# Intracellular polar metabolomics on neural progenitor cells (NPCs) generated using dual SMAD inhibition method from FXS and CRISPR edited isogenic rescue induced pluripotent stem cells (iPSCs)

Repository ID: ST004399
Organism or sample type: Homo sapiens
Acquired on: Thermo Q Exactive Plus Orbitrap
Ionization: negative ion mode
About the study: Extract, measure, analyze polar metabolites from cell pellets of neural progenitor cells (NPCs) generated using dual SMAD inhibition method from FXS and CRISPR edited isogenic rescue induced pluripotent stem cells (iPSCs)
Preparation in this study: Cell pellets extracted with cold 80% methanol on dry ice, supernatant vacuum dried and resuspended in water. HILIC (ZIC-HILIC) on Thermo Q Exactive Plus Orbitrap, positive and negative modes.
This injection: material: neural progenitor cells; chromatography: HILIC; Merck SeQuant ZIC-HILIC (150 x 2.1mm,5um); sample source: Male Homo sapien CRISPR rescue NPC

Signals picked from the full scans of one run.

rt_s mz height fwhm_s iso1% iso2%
867 134.046 8.6e6 13 - -
867 76.969 4.1e6 19 - -
867 137.940 1.5e6 120 - -
876 76.969 4.2e6 6 - -
880 172.957 4.4e6 119 - -
880 94.992 1.2e6 42 - -
885 76.969 4.1e6 6 - -
885 135.944 3.8e6 17 - -
886 154.946 1.5e6 219 - -
889 94.979 1.8e7 10 - -
889 76.969 4.1e6 6 - -
889 78.958 1.9e6 6 - -
891 134.046 8.8e6 12 - -
894 78.958 1.8e6 12 - -
895 94.979 1.7e7 13 - -
896 174.946 4.0e6 30 - -
898 161.045 5.8e6 19 - -
901 134.046 9.6e6 20 - -
901 172.957 4.3e6 30 - -
914 94.979 1.8e7 6 - -
914 76.969 4.2e6 39 - -
914 78.958 1.6e6 28 - -
914 145.051 1.4e6 26 7 -
914 83.024 1.3e6 20 - -
914 122.035 9.9e5 26 - -
914 148.051 8.5e5 26 - -
914 92.024 7.0e5 22 - -
915 134.046 9.3e6 10 - -
917 94.979 1.8e7 7 - -
922 94.979 1.7e7 9 - -
925 174.946 2.7e6 49 - -
925 94.992 1.5e6 7 - -
927 161.045 6.1e6 42 - -
930 94.979 1.7e7 16 - -
930 134.046 9.5e6 19 - -
938 76.969 3.8e6 7 - -
946 94.979 1.7e7 14 - -
947 134.046 9.4e6 13 - -
947 135.944 2.8e6 41 - -
957 94.992 1.8e6 29 - -
966 94.979 1.7e7 13 - -
969 94.992 1.9e6 12 - -
973 94.979 1.6e7 17 - -
982 134.046 9.8e6 29 - -
982 161.045 6.1e6 42 - -
982 172.957 4.4e6 55 - -
